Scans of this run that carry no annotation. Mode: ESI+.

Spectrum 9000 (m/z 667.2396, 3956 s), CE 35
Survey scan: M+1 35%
(505.0837, 100)
(648.6380, 28)
(649.4654, 15)
(536.9405, 11)
(323.3156, 9)
(573.4340, 9)
(519.5396, 8)
(535.1602, 6)
(657.4507, 6)
(571.0214, 6)

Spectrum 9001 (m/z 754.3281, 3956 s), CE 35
(606.3173, 100)
(607.3522, 26)
(624.2480, 17)
(736.3452, 5)
(477.3305, 4)
(625.3531, 4)
(382.1689, 3)
(476.3008, 3)

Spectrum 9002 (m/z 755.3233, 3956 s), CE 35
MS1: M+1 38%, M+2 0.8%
(608.4149, 100)
(609.4105, 31)
(607.5192, 27)
(626.3057, 16)
(478.3361, 6)
(738.3702, 5)
(625.4918, 5)
(627.2956, 4)

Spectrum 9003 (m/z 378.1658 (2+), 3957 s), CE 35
(513.2283, 100)
(243.1336, 58)
(369.2627, 18)
(512.4416, 18)
(495.1457, 11)
(514.3079, 10)
(284.0108, 8)
(257.0590, 8)
(737.3123, 6)
(244.2074, 6)

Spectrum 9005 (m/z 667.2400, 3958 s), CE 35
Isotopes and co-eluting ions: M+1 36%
(505.0782, 100)
(648.3835, 23)
(649.4271, 22)
(323.2564, 15)
(587.0903, 12)
(455.1042, 12)
(601.9652, 10)
(537.2484, 8)
(658.5577, 7)
(628.9780, 7)

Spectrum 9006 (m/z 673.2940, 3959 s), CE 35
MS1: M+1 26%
(493.2858, 100)
(641.3843, 96)
(511.1700, 94)
(525.1303, 66)
(543.0754, 53)
(597.4654, 48)
(655.4040, 21)
(507.2850, 19)
(297.1621, 18)
(433.3705, 14)

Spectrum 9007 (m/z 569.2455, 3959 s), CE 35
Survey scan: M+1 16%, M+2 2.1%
(551.3914, 100)
(309.1772, 96)
(327.1141, 87)
(421.3090, 29)
(550.3957, 24)
(179.0062, 22)
(291.1912, 17)
(439.3203, 14)
(405.1982, 13)
(389.3880, 12)

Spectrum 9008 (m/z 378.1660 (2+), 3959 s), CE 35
(513.2466, 100)
(243.1065, 52)
(369.0968, 15)
(512.3945, 11)
(495.2268, 9)
(284.0667, 8)
(514.3457, 8)
(257.0479, 7)
(244.1922, 5)
(277.2283, 5)

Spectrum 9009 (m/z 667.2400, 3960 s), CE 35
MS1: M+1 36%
(506.0875, 100)
(649.7543, 68)
(621.7156, 51)
(504.9441, 43)
(649.1058, 37)
(591.5520, 25)
(659.3123, 20)
(464.0435, 20)
(615.8442, 18)
(455.1078, 17)

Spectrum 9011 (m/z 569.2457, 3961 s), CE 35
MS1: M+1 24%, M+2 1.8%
(309.1692, 100)
(327.1147, 76)
(551.2904, 62)
(550.4768, 21)
(178.9955, 18)
(421.2604, 17)
(291.0555, 16)
(308.0109, 11)
(326.2375, 11)
(439.2451, 9)

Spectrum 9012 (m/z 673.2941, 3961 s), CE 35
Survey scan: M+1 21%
(641.3204, 100)
(493.3322, 92)
(511.1873, 88)
(525.1802, 74)
(597.3598, 51)
(543.2282, 50)
(654.9246, 26)
(507.3922, 20)
(640.5050, 18)
(433.3402, 16)

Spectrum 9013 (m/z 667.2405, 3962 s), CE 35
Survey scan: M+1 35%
(506.1360, 100)
(649.4200, 60)
(605.1868, 51)
(505.1600, 43)
(596.5601, 30)
(650.3421, 25)
(456.0910, 21)
(580.4539, 19)
(621.8222, 16)
(623.1937, 15)

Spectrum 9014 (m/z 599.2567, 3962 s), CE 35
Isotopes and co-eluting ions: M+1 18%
(567.1407, 100)
(437.2929, 28)
(581.2018, 15)
(469.2222, 13)
(491.2762, 11)
(523.3234, 9)
(231.0926, 5)
(555.2874, 4)

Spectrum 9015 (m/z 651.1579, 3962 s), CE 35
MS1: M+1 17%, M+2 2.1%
(271.0403, 100)
(519.1098, 72)
(565.1286, 7)
(633.0421, 6)
(433.1700, 6)
(475.1989, 4)

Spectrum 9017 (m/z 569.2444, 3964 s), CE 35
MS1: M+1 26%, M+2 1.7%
(309.0975, 100)
(327.0311, 75)
(551.3096, 67)
(178.9608, 23)
(291.1785, 21)
(308.3308, 20)
(550.5233, 18)
(326.1918, 16)
(421.3219, 14)
(403.2984, 12)

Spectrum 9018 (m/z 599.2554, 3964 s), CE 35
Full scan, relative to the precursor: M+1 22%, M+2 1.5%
(567.1833, 100)
(437.2210, 34)
(469.3832, 22)
(581.3956, 15)
(491.3530, 12)
(523.2660, 8)
(555.3255, 4)

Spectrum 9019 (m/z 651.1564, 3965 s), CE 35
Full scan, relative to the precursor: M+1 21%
(271.0450, 100)
(519.1239, 65)
(433.1520, 5)
(565.1863, 4)
(633.0452, 4)
(475.0836, 3)

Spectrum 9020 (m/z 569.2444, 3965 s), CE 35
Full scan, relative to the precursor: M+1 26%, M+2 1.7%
(551.3366, 100)
(309.0722, 70)
(327.0551, 68)
(552.3702, 28)
(178.9985, 18)
(310.1465, 18)
(439.1957, 13)
(328.1074, 13)
(421.4031, 11)
(422.3425, 11)

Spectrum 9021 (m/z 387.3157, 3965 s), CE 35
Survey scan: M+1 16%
(327.2784, 100)
(189.0118, 14)
(177.0553, 5)

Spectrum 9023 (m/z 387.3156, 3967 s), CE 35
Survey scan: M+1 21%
(327.2224, 100)
(189.0189, 14)
(177.1191, 6)

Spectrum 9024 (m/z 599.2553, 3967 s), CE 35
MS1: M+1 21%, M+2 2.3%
(567.2634, 100)
(437.3693, 30)
(469.2659, 26)
(491.1976, 12)
(523.2360, 10)
(581.3600, 9)
(436.7587, 8)
(468.5212, 4)
(321.2658, 3)

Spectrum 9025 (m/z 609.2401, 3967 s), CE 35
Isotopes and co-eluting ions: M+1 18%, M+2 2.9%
(533.1528, 100)
(591.3187, 7)
(505.1637, 7)

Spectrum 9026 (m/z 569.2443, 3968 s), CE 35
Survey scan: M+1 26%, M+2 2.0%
(551.3007, 100)
(309.0162, 72)
(327.0830, 66)
(552.3602, 35)
(421.3434, 17)
(439.2542, 14)
(178.9494, 14)
(291.1307, 12)
(523.3052, 11)
(310.1101, 10)

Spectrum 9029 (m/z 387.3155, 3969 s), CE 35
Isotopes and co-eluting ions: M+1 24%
(327.2399, 100)
(189.0821, 14)
(177.1136, 5)

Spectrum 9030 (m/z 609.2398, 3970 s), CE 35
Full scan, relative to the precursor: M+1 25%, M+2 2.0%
(533.0849, 100)
(505.2032, 8)
(591.3817, 5)

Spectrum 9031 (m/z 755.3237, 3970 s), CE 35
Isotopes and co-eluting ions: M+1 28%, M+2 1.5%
(607.4008, 100)
(606.5580, 22)
(625.1545, 17)
(477.2508, 7)
(383.2128, 4)
(737.4489, 3)

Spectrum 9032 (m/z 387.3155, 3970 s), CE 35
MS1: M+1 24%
(327.2963, 100)
(328.3226, 44)
(189.0726, 16)
(177.0745, 6)

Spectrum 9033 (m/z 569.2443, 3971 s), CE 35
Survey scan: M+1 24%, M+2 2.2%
(551.2850, 100)
(327.0216, 53)
(309.1049, 51)
(552.3078, 24)
(525.4369, 14)
(421.2831, 13)
(439.2364, 13)
(179.0014, 10)
(310.1172, 9)
(291.1512, 8)

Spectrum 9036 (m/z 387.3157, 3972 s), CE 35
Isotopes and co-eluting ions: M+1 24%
(327.2701, 100)
(328.2909, 35)
(189.0628, 15)
(177.1221, 6)

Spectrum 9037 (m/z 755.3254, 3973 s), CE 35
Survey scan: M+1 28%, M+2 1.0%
(607.4304, 100)
(606.5439, 21)
(625.3994, 14)
(477.3459, 6)
(737.4234, 5)
(383.2006, 4)
(624.6005, 3)

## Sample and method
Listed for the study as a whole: Petroselinum crispum, blank sample
MS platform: LTQ-FT (Thermo Fisher Scientific)
Sample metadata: cultivar: Paramount; organism: Petroselinum crispum; treatment: cultivation shelf grown, 15N labeled; tissue: root
Data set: LC-MS analysis of parsley
Accession: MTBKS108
